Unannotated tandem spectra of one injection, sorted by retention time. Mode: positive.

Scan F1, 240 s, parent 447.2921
#m/z;intensité
89.0569;1
98.0713;2
119.0842;2
121.0976;2
127.0560;2
131.9508;2
140.1057;3
161.1307;4
172.1364;1
201.1645;2
203.1520;2
227.0939;2
241.1484;2
253.1835;2
271.2083;5
297.2242;2
328.1859;2
360.1343;2
365.1115;1
367.1241;3
381.3195;2
385.1319;2
385.1537;2
387.1123;2
391.2594;2
399.2443;2
399.3002;2
401.1265;3
403.1336;2
413.2954;2
428.3161;27
429.3226;14
430.3478;2
431.3298;3
445.2600;2
447.2919;100

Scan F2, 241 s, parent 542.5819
#m/z;intensité
80.0546;34
87.0414;20
89.0595;96
102.0665;29
115.0751;20
124.0799;41
133.0854;93
134.0987;10
144.0750;28
146.0903;23
155.1011;17
166.0889;26
168.1058;12
177.1110;100
188.1010;26
199.1221;26
207.1118;10
210.1191;21
212.1216;13
221.1383;44
232.1284;15
254.1357;11
263.1308;10
265.1559;11
281.1671;10
307.8367;10
309.1289;12
309.1633;10
327.2057;10
342.2045;14
353.1964;10
360.8911;13
395.2248;11
498.4947;11
521.1190;13
540.3044;15

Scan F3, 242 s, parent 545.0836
#m/z;intensité
80.0533;18
87.0422;30
89.0582;82
92.8718;8
102.0661;29
111.0735;7
124.0799;43
133.0853;100
146.0922;14
155.1006;20
166.0907;8
168.1041;16
175.0978;11
177.1088;72
184.1015;9
188.1021;14
190.1179;15
195.0903;7
196.0871;10
199.1214;34
217.1029;7
221.1361;26
229.8089;7
243.1572;12
270.8379;8
283.1718;8
298.1689;9
346.1852;9
415.2394;9
435.1325;7
474.7757;9
526.2897;7
540.0571;7
542.6142;9
543.2603;11
543.2991;8

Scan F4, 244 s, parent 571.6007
#m/z;intensité
89.0583;87
101.1021;11
102.0667;24
103.0375;19
117.0899;17
123.8659;12
124.0806;15
131.0693;20
133.0834;100
134.0893;19
144.0740;10
146.0951;24
155.0968;35
164.1022;12
166.0921;15
175.0894;13
175.1333;12
177.1152;51
190.1209;16
199.1246;15
210.1159;14
212.1344;11
219.1139;12
221.1380;19
264.8438;15
265.1616;13
266.1729;11
278.9052;10
306.1390;11
357.7112;13
395.9095;11
429.7218;12
456.1430;12
481.2681;15
568.2900;11
569.3019;16

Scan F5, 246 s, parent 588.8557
#m/z;intensité
80.0532;25
87.0459;10
89.0575;51
90.0664;11
95.0827;9
102.0664;24
103.0403;10
105.0640;10
111.0736;14
115.0735;10
117.0894;11
124.0805;47
133.0850;100
146.0932;15
155.0965;19
168.1130;10
171.1152;16
177.1120;65
199.0989;10
199.1230;29
219.1073;10
229.1545;10
254.1390;10
265.1675;25
272.8282;9
287.1682;12
295.6942;12
309.1893;12
317.1317;9
327.1982;15
385.1451;9
403.1475;11
430.1812;10
459.2708;11
586.0336;10
587.3348;11

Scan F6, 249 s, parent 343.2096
#m/z;intensité
107.0450;6
117.0676;6
135.0791;5
137.0963;7
144.0927;7
145.0975;6
149.0427;5
158.0684;8
165.0909;8
168.0505;7
171.0198;6
177.1106;6
185.0264;7
191.1411;7
191.9851;7
199.0422;5
203.1416;5
223.0789;10
255.1064;6
265.1549;8
271.1686;5
273.1675;7
278.1096;8
296.2085;5
297.0133;13
302.1571;7
305.8553;5
309.1255;9
309.1538;12
314.1600;8
323.1781;6
325.1473;17
327.1613;8
327.1920;9
341.2289;5
343.2058;100

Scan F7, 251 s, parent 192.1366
#m/z;intensité
100.0735;7
119.0466;16
127.9790;5
133.0632;5
159.1161;6
171.0309;8
171.0836;8
173.9834;7
189.0186;6
190.1011;9
192.1352;100

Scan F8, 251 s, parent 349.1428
#m/z;intensité
109.1023;9
113.0975;11
117.0675;8
127.1058;9
135.1187;12
139.1134;11
149.0591;7
151.1498;10
163.1097;7
172.0523;7
179.0863;10
201.1592;9
204.1797;11
205.1002;9
207.2034;9
209.0968;10
211.1216;7
215.0654;7
218.1904;10
249.2183;8
266.2201;9
267.2313;13
269.9312;7
273.2171;8
275.2331;8
281.1682;7
285.1982;8
304.1860;8
309.1546;10
316.6642;8
326.9229;13
332.8760;7
333.1537;19
343.7995;7
347.1761;14
349.1432;100

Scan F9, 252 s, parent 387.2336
#m/z;intensité
91.0537;8
95.0494;8
99.0404;6
100.0741;5
109.0659;5
111.0231;6
120.0405;6
130.9977;8
148.0577;7
159.1156;5
162.0226;6
162.0944;8
169.0991;6
172.9427;8
193.1219;6
213.0414;5
225.1840;7
237.0757;5
240.9669;7
241.1538;6
267.0715;7
283.1454;6
293.0397;7
313.1653;6
324.1355;6
349.1797;8
361.3027;5
367.1222;14
367.7137;8
369.2248;8
371.2213;5
376.1968;6
377.1862;6
384.1200;5
385.1259;8
387.2333;100

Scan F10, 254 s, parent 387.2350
#m/z;intensité
121.0668;6
133.0819;12
140.0799;9
143.0823;6
147.1140;6
153.0875;8
155.0670;6
159.1170;7
160.0308;8
173.0748;7
185.0220;7
186.0970;6
216.0995;8
225.0784;7
232.1182;7
239.0882;12
246.1524;6
261.1266;6
281.1846;9
289.0117;9
293.1516;9
306.0443;10
313.1428;8
317.2808;6
320.0845;9
325.2402;6
335.2189;9
346.1650;7
351.2208;12
362.1895;7
367.2706;7
369.2472;11
385.1341;7
385.2068;7
385.2382;11
387.2344;100

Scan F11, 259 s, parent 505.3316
#m/z;intensité
123.0814;4
146.1047;4
147.0426;4
163.0395;3
168.1065;3
171.0112;5
174.1353;7
177.1102;8
178.1144;5
199.1345;3
213.0398;3
215.1428;9
233.7829;4
251.1836;4
271.1536;4
279.0863;3
279.1088;4
289.1999;4
373.2391;4
373.3075;4
392.2261;4
405.3603;4
421.1016;4
426.3014;4
467.3120;4
473.2634;4
484.0873;4
485.2904;4
485.3324;6
486.3216;5
487.3305;4
495.9523;4
499.2604;5
502.3325;8
503.3190;34
505.3326;100

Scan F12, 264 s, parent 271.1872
#m/z;intensité
97.0606;8
149.0794;11
154.0305;12
171.0737;8
173.0461;6
178.0959;10
187.0659;9
192.0955;12
214.2150;6
228.1195;7
235.1756;10
237.0949;13
240.1034;7
260.1197;10
261.1086;11
271.1878;100

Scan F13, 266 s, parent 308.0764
#m/z;intensité
114.9140;5
124.9914;5
128.0586;7
129.0680;42
130.0712;5
135.1122;5
147.1131;6
158.9761;88
159.9807;28
160.0502;7
160.9731;100
177.1621;5
179.0493;4
221.1977;11
222.1289;6
228.1943;9
234.1372;5
239.0593;7
240.0770;5
242.0653;5
247.1278;5
254.8647;6
261.1276;6
269.0626;5
275.0377;47
276.0450;11
277.0360;54
278.0410;5
279.0114;5
279.0921;6
286.1300;5
288.2104;12
290.1337;6
294.0742;6
304.1362;5
306.1709;8

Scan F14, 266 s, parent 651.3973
#m/z;intensité
89.0595;17
97.0533;9
107.0676;8
111.1152;7
133.0847;9
144.0345;7
165.1337;8
175.0975;9
177.1092;14
197.0228;6
217.0883;8
227.1048;9
237.1516;7
241.1998;7
259.1337;12
272.0448;8
275.0825;7
368.2121;8
372.2393;9
496.5137;7
518.8716;9
561.0083;10
585.9867;8
593.4536;8
608.1591;7
613.4042;10
614.2599;8
641.9284;7
642.7228;9
648.3510;9
648.4143;13
649.0569;12
649.2700;10
649.3694;8
649.6878;7
651.3914;100

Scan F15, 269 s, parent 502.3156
#m/z;intensité
118.0637;11
121.0944;13
123.1151;8
133.0819;19
159.1216;8
170.0897;12
172.9417;9
173.1214;8
176.1094;8
185.1367;9
187.1463;9
189.1677;12
192.1001;9
199.1586;8
201.1645;15
208.1428;10
218.1590;10
227.1841;8
264.1720;9
271.1691;8
271.2029;74
272.2126;23
343.2556;10
403.2614;9
421.2204;9
438.7786;8
442.2961;38
443.2537;8
479.5443;12
481.7986;9
483.3070;11
486.3229;11
499.2365;12
499.3094;15
499.7960;8
502.3192;100

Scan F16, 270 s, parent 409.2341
#m/z;intensité
102.0890;10
103.0407;8
181.0476;6
192.0891;7
227.1355;7
240.1940;7
241.0251;10
243.1745;13
259.0026;9
259.0861;10
268.1431;12
279.0721;7
281.2144;6
285.1890;7
320.9848;5
321.9124;10
323.1515;12
332.1250;7
335.2758;10
337.1984;7
346.2563;10
347.1917;7
349.2340;11
370.7540;12
373.2530;6
376.0261;5
383.0032;7
391.2326;9
391.3139;7
391.3545;6
407.2228;16
407.2925;12
407.3298;5
409.2302;100

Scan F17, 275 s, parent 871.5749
#m/z;intensité
114.0834;9
135.0779;23
146.1050;9
147.0627;8
147.0793;11
161.1312;10
171.0822;14
173.0911;13
187.1074;8
197.0942;10
209.1275;7
210.1218;7
213.0838;8
213.1560;9
225.1237;10
229.0476;9
253.1572;8
259.1576;7
321.2192;22
331.2070;12
349.2163;54
365.1709;8
367.2282;90
368.1825;7
368.2290;38
385.2389;100
386.2318;26
410.2809;10
428.2961;9
429.3188;7
488.3375;36
489.3322;13
512.0850;10
642.8569;8
842.5685;8
869.4409;7

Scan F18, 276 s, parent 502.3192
#m/z;intensité
93.0690;21
107.0866;10
125.0898;15
131.0885;10
135.0733;13
151.0730;10
151.0923;9
157.0980;10
161.1307;35
176.1465;9
183.1097;10
189.1083;10
190.1692;9
221.1383;18
261.0038;15
265.1393;10
270.8712;9
271.2038;58
272.2022;18
311.1838;9
354.2271;9
363.1119;10
391.2658;11
393.2814;10
414.2653;12
439.2177;16
442.3022;62
443.2921;16
454.2845;16
462.2762;10
469.3255;20
485.3175;12
487.3549;14
488.5855;10
492.7367;11
502.3180;100

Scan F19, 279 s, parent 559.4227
#m/z;intensité
87.0434;11
89.0575;32
117.0906;100
134.0893;12
144.0747;15
159.1370;13
172.0940;14
175.1278;41
177.1138;16
183.1725;12
197.1491;14
201.1129;11
210.9613;11
221.1304;11
226.1366;11
233.1721;49
233.9727;12
234.1706;12
276.1334;11
291.2200;23
309.2424;11
340.1998;15
349.2657;22
363.2433;11
412.1642;18
423.1644;11
426.3184;11
475.0194;12
520.1843;15
521.3243;10
523.3974;13
541.1436;14
541.3951;87
542.3926;16
556.6159;12
559.4227;34

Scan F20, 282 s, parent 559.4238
#m/z;intensité
89.0606;9
103.0387;8
115.0750;8
117.0896;59
133.0676;6
133.1020;6
159.1361;8
175.1320;38
187.1132;12
210.1167;7
227.1423;7
233.1729;23
251.1871;7
291.2165;17
310.2282;6
331.1693;9
367.2701;13
407.3003;5
413.1232;6
413.1663;6
426.7914;7
494.2238;6
504.3034;6
512.7911;6
518.3581;6
520.8194;6
523.2938;6
523.3652;6
533.2573;6
534.6393;8
541.2986;11
541.3951;100
541.4528;9
542.2734;6
542.4036;23
559.4254;39

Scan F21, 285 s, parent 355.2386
#m/z;intensité
91.0509;50
93.0665;79
107.0419;40
128.0613;48
129.0692;33
143.0829;42
164.9478;46
171.0096;77
172.1125;52
176.8960;40
191.0007;71
199.0315;46
211.0389;54
221.1481;42
223.1685;46
243.1220;65
248.8514;85
251.8304;44
255.1966;60
267.0339;35
274.9999;100
275.1125;65
279.1722;81
280.1526;46
293.1019;33
309.1881;44
311.1149;44
313.2077;46
322.1786;71
335.0185;77
336.1925;69
337.1804;40
353.1558;40

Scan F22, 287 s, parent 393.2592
#m/z;intensité
95.0830;9
109.1037;12
113.0973;10
135.1154;11
151.0936;7
163.0903;10
169.0771;8
191.1312;9
193.1182;8
217.1594;8
219.2036;8
225.0803;6
231.0653;8
245.0763;7
250.1667;9
252.0876;10
255.1948;9
270.9912;7
277.2096;8
277.2665;8
289.2214;11
291.1915;8
295.2177;6
345.1093;6
349.0065;15
357.2337;6
359.2728;12
360.0006;11
360.1520;6
361.9724;8
375.2441;8
377.2196;9
391.1898;6
391.2161;10
391.2553;22
393.2585;100

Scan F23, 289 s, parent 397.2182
#m/z;intensité
85.0635;6
115.9585;6
125.1242;8
134.9952;6
135.1149;9
137.1203;5
153.0937;7
155.0668;12
157.1029;6
165.0772;9
177.1609;7
195.1204;7
195.1752;12
208.1228;8
223.1706;7
249.1275;7
250.1381;7
259.2111;7
261.1287;5
275.1977;6
281.2236;6
291.2295;6
317.1177;5
319.1277;7
330.2039;5
337.2051;10
338.1927;8
339.2204;7
379.3001;7
380.2025;6
385.1401;5
391.1571;7
395.1752;10
395.2457;5
395.2885;10
397.2166;100

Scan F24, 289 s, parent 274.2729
#m/z;intensité
102.0889;12
131.0000;10
142.8729;5
184.1254;4
187.1071;6
202.8806;6
209.1481;6
229.0773;5
233.1397;4
242.0825;8
259.1396;6
264.1226;6
274.2711;100

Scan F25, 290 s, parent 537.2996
#m/z;intensité
104.0397;55
119.0809;40
123.0628;40
125.1020;60
133.0840;100
138.0587;42
141.0891;46
144.0756;42
155.1436;55
159.1151;40
161.8906;60
181.9776;40
183.1344;45
188.1503;55
225.1564;40
233.0619;46
249.1904;45
251.1771;72
255.1767;48
277.2157;40
278.1602;45
291.1276;43
300.2049;82
309.0385;52
351.2687;42
399.2419;43
407.1860;54
455.2068;43
476.3079;46
490.0250;48
494.2838;48
498.3233;46
518.1359;49
519.2915;89
535.1218;49
535.3068;94

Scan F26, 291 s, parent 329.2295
#m/z;intensité
109.0673;8
111.1143;6
117.0698;9
129.0728;6
133.1032;9
134.0923;7
137.0580;5
140.9834;5
147.0809;5
155.0748;6
155.9729;5
157.0669;8
157.1192;6
163.0037;5
167.1401;5
191.1391;6
197.0799;9
205.0897;6
215.1356;5
219.1286;8
229.0830;5
251.2032;5
258.1529;5
278.2584;10
282.1639;4
286.7997;4
292.0689;5
300.8189;6
302.1917;6
305.1565;5
311.1249;6
319.1966;6
327.1888;11
327.2146;5
329.2292;100

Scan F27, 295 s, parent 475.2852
#m/z;intensité
83.0841;4
113.0930;4
127.0379;4
141.1237;4
143.0531;5
145.1020;4
172.1488;4
180.0222;4
184.1088;4
185.0907;4
207.1231;6
219.1297;6
261.2243;4
275.1987;6
281.2169;4
355.2167;4
359.3061;4
381.2361;4
403.1429;6
407.1238;6
421.1609;6
422.0888;5
427.3169;5
430.1386;5
431.1756;4
436.1502;6
439.2820;5
447.6815;5
450.1755;4
455.1071;4
456.3084;4
466.0879;4
473.2386;4
473.3006;4
473.3307;7
475.2879;100

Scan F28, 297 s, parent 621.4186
#m/z;intensité
186.9632;7
204.9721;7
210.9176;9
212.9147;7
227.9220;9
228.9085;7
243.9372;8
245.9355;18
246.9191;14
247.9317;12
248.9207;6
254.9256;10
267.9385;7
269.9338;7
285.9494;6
287.9444;8
289.9427;8
290.9235;13
309.9514;7
311.9479;14
329.9542;10
331.9546;12
349.9586;8
351.9541;13
353.9568;7
373.9639;7
393.9692;21
411.9769;6
413.9739;10
455.9856;10
475.9921;11
477.9904;26
540.0029;49
558.0128;23
619.4033;8
621.4174;100

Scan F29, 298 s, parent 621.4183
#m/z;intensité
204.9725;4
212.9158;6
227.9248;6
229.9276;4
243.9370;6
245.9350;13
246.9226;5
247.9332;6
248.9142;5
254.9279;4
267.9377;5
269.9331;6
274.9303;5
287.9454;6
289.9453;9
290.9235;7
309.9496;5
311.9447;5
321.1473;5
329.9556;5
331.9510;12
333.9487;4
349.9684;6
351.9612;5
373.9621;4
391.9757;4
393.9699;10
413.9776;9
415.9685;4
455.9878;9
475.9946;8
477.9908;11
540.0059;26
558.0178;9
619.4001;4
621.4182;100

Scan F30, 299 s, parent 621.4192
#m/z;intensité
186.9623;3
206.9653;4
212.9157;5
225.9312;4
227.9255;7
228.9092;5
243.9389;5
244.9239;4
245.9363;11
246.9205;5
247.9345;8
248.9166;4
267.9386;5
269.9390;9
274.9328;5
285.9511;4
287.9463;9
289.9421;9
290.9245;7
309.9545;6
311.9483;9
321.1473;8
329.9574;8
331.9516;12
351.9580;8
373.9684;3
393.9697;11
413.9701;7
415.9748;5
455.9870;11
475.9940;14
477.9860;12
540.0062;27
541.0125;5
558.0132;12
621.4194;100

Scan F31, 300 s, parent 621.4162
#m/z;intensité
164.9560;5
212.9157;5
227.9234;9
243.9378;7
245.9363;10
246.9211;11
247.9323;11
248.9780;5
267.9431;6
269.9351;6
274.9340;7
285.9536;5
287.9487;12
288.9303;6
289.9423;14
290.9238;8
291.9358;8
309.9536;9
311.9439;7
321.1497;6
329.9555;9
331.9528;13
349.9610;6
351.9601;7
353.9554;6
393.9661;20
413.9761;9
415.9751;9
455.9895;7
457.9877;7
475.9907;14
477.9852;21
540.0041;42
541.0049;8
558.0184;21
621.4171;100

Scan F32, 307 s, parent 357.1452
#m/z;intensité
85.0981;9
95.0855;10
125.0998;7
125.1237;10
129.0656;10
133.0823;8
150.9815;9
174.1335;6
215.0020;7
221.1173;7
221.1373;6
230.0932;10
241.1020;10
244.1941;6
270.9097;12
302.1944;6
303.1523;6
314.2195;7
315.1582;5
320.1873;9
332.1827;10
337.2978;13
355.2083;14
355.2656;10
357.1459;100

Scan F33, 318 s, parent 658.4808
#m/z;intensité
81.0665;10
89.0583;9
99.0816;12
101.0960;10
117.0905;100
118.0906;17
130.0795;10
133.0828;25
175.1337;76
177.1118;14
198.1369;11
233.1711;60
234.7305;12
235.1355;10
243.2045;10
244.0835;10
247.2083;9
273.2167;10
275.2035;21
279.2294;29
291.2137;43
292.2354;12
297.2697;12
309.2090;10
315.2524;26
348.7204;10
349.2297;11
357.1486;12
363.1585;15
405.1717;15
407.2990;12
476.2682;10
558.3417;10
596.4008;10
655.3375;26
658.4810;10

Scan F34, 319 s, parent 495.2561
#m/z;intensité
79.0409;7
88.0459;8
119.0873;10
122.9370;9
133.1026;25
135.1132;7
165.0791;8
175.1476;26
195.0118;9
199.1223;7
201.1316;11
202.9909;7
207.1352;8
213.1599;7
225.1669;7
233.1888;8
242.0809;7
256.1728;8
277.0029;10
295.1901;12
299.2538;11
317.2005;9
375.2094;9
376.2144;12
386.3889;8
415.2319;9
428.3253;8
429.1654;8
435.2290;14
437.1728;8
447.2803;7
457.3305;8
487.7583;7
493.2420;23
493.2903;8
495.2627;100

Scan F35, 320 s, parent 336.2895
#m/z;intensité
103.0728;5
105.0336;5
117.0684;12
121.0966;5
124.1151;8
135.1135;8
137.1358;6
139.1107;7
161.1321;7
164.0736;7
175.1285;8
179.1725;7
183.0222;5
189.1004;8
197.0267;6
197.1926;6
199.1656;6
207.1371;10
216.0791;7
231.0958;7
231.2067;5
237.2387;7
277.0861;4
278.1458;12
278.2501;13
285.7939;5
305.1527;5
317.0945;4
319.2682;8
334.2070;5
334.2344;5
336.2861;100

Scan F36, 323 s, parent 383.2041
#m/z;intensité
82.0686;8
85.0656;8
95.0851;7
128.0628;7
151.1089;5
155.0816;6
157.0790;5
158.9751;7
160.9099;9
199.0376;6
205.1356;11
211.1077;6
263.1729;9
263.2295;6
267.1178;6
267.1996;4
278.9995;8
280.0346;9
282.0135;7
339.1070;6
343.8365;4
360.1490;4
365.2480;8
367.3293;4
370.0128;8
378.6578;9
381.1860;14
381.2336;8
381.2659;9
383.2009;100

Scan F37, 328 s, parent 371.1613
#m/z;intensité
81.0688;6
91.0542;10
98.9720;8
121.0605;18
122.0653;8
125.0507;5
133.0997;6
135.1127;10
139.1053;5
157.0623;7
161.0978;7
169.0607;5
173.0906;8
201.1602;5
204.1628;6
212.8640;5
213.1367;10
220.8124;5
228.9056;5
245.1324;6
249.1838;11
251.2549;5
253.1380;7
261.1895;8
280.9999;5
285.1306;7
318.2732;7
323.2339;9
328.2038;5
329.2017;7
335.1765;5
338.7522;7
346.2135;11
360.0409;11
369.2009;5
371.1663;100

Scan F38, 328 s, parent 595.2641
#m/z;intensité
118.0841;8
119.0852;12
144.0761;21
146.0778;10
161.1300;12
188.1032;10
191.1428;9
199.1467;15
262.1420;9
275.1967;9
291.2261;10
308.2622;9
309.1557;9
333.2199;8
348.0691;8
355.1817;14
355.2535;9
361.1959;8
387.2971;8
404.0717;14
413.3027;9
414.3010;11
415.2010;13
438.2230;13
458.2193;15
477.2784;16
507.3294;9
513.2468;8
518.2381;11
525.2904;8
528.3013;9
537.2986;12
577.0499;11
584.3334;10
588.0088;17
595.2674;100

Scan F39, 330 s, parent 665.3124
#m/z;intensité
89.0602;9
119.0871;10
133.0834;16
155.0063;10
155.0857;10
163.1475;10
173.0962;10
178.1161;14
183.1128;10
199.1506;11
211.0381;13
219.1423;13
239.1882;9
285.2152;15
311.2005;10
325.9818;13
335.1620;18
339.2861;11
340.7044;10
397.2741;9
425.2326;23
426.2311;9
428.1829;10
550.2946;10
554.3277;10
601.3954;9
602.0312;11
605.1396;16
605.2896;24
607.2902;14
609.2177;11
631.6614;14
649.4008;14
658.7283;9
662.4108;9
665.3185;100

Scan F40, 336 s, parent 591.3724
#m/z;intensité
87.0433;4
93.0690;4
95.0827;4
138.0912;6
139.0755;6
147.1068;8
159.1174;4
163.0739;6
174.0263;4
177.1108;5
193.0892;4
199.1603;5
200.0984;5
221.1165;4
222.1402;4
242.2775;4
255.1617;4
257.2298;4
273.1933;4
274.2169;5
307.2534;4
309.1891;4
311.1909;4
355.2157;5
358.2138;4
383.1857;6
395.2683;4
420.2560;4
475.2245;4
480.1493;4
511.9618;4
533.3171;6
588.3149;4
588.4186;6
589.3985;4
591.3688;100

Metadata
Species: Homo sapiens
Mass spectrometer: maXis
Study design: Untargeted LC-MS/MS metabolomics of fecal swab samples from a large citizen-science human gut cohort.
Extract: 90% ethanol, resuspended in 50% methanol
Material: feces
Project: AmericanGut3K dataset
MassIVE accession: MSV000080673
